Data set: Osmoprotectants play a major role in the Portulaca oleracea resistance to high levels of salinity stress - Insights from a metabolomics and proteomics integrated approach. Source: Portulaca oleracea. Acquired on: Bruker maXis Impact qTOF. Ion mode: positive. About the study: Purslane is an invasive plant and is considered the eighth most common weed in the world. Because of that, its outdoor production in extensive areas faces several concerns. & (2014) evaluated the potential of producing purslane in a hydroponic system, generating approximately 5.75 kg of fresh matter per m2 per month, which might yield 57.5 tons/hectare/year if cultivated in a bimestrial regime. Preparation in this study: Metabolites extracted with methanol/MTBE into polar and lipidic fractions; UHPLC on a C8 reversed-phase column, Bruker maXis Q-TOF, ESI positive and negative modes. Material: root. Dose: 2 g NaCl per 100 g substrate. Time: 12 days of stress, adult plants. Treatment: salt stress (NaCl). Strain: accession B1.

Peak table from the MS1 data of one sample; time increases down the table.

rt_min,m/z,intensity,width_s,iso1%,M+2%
12.96,926.2,9.2e2,27,-,-
12.96,507.5,8.6e2,5,-,-
12.96,955.2,8.3e2,14,-,-
12.97,307.2,2.1e3,8,-,-
12.97,867.6,1.0e3,29,-,-
12.97,438.4,9.4e2,14,-,-
12.97,388.2,8.4e2,15,-,-
12.98,362.9,1.4e3,4,-,-
12.98,680.5,9.0e2,16,-,-
12.98,789.6,8.3e2,8,-,-
12.99,353.3,1.0e3,7,-,-
12.99,781.1,8.5e2,4,-,-
12.99,453.8,9.6e2,6,-,-
12.99,752.0,9.3e2,4,-,-
12.99,875.3,8.4e2,2,-,-
12.99,308.2,8.2e2,9,-,-
13.00,327.2,1.7e3,5,-,-
13.00,701.6,1.1e3,17,-,-
13.00,361.0,8.5e2,4,-,-
13.01,491.8,1.1e3,37,-,-
13.01,739.2,1.1e3,7,-,-
13.01,430.9,9.2e2,13,-,-
13.01,856.0,9.0e2,3,-,-
13.02,354.3,1.0e3,18,-,-
13.03,739.5,9.8e2,38,-,-
13.03,855.6,8.3e2,15,-,-
13.04,294.9,2.6e3,4,-,-
13.04,790.6,9.2e2,10,-,-
13.05,367.1,8.5e2,39,-,-
13.06,797.6,1.1e3,59,-,-
13.07,533.5,1.1e3,7,-,-
13.07,816.6,8.7e2,4,-,-
13.08,362.9,1.4e3,8,-,-
13.08,789.6,1.1e3,9,-,-
13.08,681.5,9.5e2,11,-,-
13.08,433.3,9.2e2,21,-,-
13.08,768.7,9.1e2,4,-,-
13.09,509.9,9.0e2,5,-,-
13.09,654.3,8.9e2,2,-,-
13.10,1129.3,8.3e2,5,-,-
13.11,424.9,1.1e3,43,-,-
13.11,984.2,1.1e3,47,-,-
13.12,327.2,1.4e3,12,-,-
13.12,680.6,1.0e3,4,-,-
13.13,307.2,2.1e3,7,34,-
13.14,285.0,1.7e3,19,-,-
13.14,838.6,1.0e3,61,-,-
13.14,816.9,1.0e3,31,-,-
13.15,293.2,1.4e3,19,-,-
13.15,700.8,1.0e3,17,-,-
13.15,739.9,8.8e2,6,-,-
13.16,549.4,1.1e3,39,-,-
13.16,1070.8,1.0e3,3,-,-
13.16,780.6,9.9e2,18,-,-
13.16,758.6,8.5e2,30,-,-
13.17,301.1,1.8e3,8,-,-
13.17,362.9,1.6e3,3,-,-
13.17,894.7,8.3e2,6,-,-
13.18,473.8,1.0e3,11,-,-
13.19,526.4,9.6e2,6,-,-
13.20,809.6,9.8e2,39,-,-
13.21,457.3,2.1e3,48,36,-
13.21,309.0,1.4e3,5,-,-
13.21,491.8,1.1e3,8,-,-
13.21,295.9,1.1e3,7,-,-
13.21,720.2,9.8e2,5,-,-
13.21,896.6,9.7e2,20,-,-
13.21,680.6,8.8e2,5,-,-
13.22,722.5,9.5e2,4,-,-
13.22,810.1,8.5e2,3,-,-
13.23,430.9,8.5e2,3,-,-
13.24,499.9,2.2e3,3,-,-
13.24,485.8,1.4e3,3,-,-
13.24,523.9,1.3e3,5,-,-
13.24,388.2,1.2e3,5,-,-
13.24,488.8,1.1e3,3,-,-
13.24,923.0,1.1e3,139,-,-
13.24,495.8,1.1e3,6,-,-
13.24,470.8,1.1e3,2,-,-
13.24,676.8,1.1e3,3,-,-
13.24,503.8,8.9e2,3,-,-
13.24,344.2,8.4e2,18,-,-
13.24,351.0,2.7e3,3,-,-
13.24,337.0,2.6e3,3,-,-
13.24,531.9,2.3e3,3,-,-
13.24,453.8,2.3e3,3,-,-
13.24,513.8,2.3e3,2,-,-
13.24,1522.0,1.9e3,3,-,-
13.24,471.9,1.8e3,3,-,-
13.24,338.0,1.7e3,2,-,-
13.24,336.9,1.3e3,5,-,-
13.24,954.7,1.1e3,59,-,-
13.24,297.9,1.0e3,10,-,-
13.25,719.9,1.2e3,5,-,-
13.25,308.9,9.2e2,6,-,-
13.25,482.4,9.0e2,11,-,-
13.27,739.2,9.6e2,3,-,-
13.27,751.5,9.4e2,2,-,-
13.27,662.1,9.4e2,3,-,-
13.27,836.3,9.4e2,8,-,-
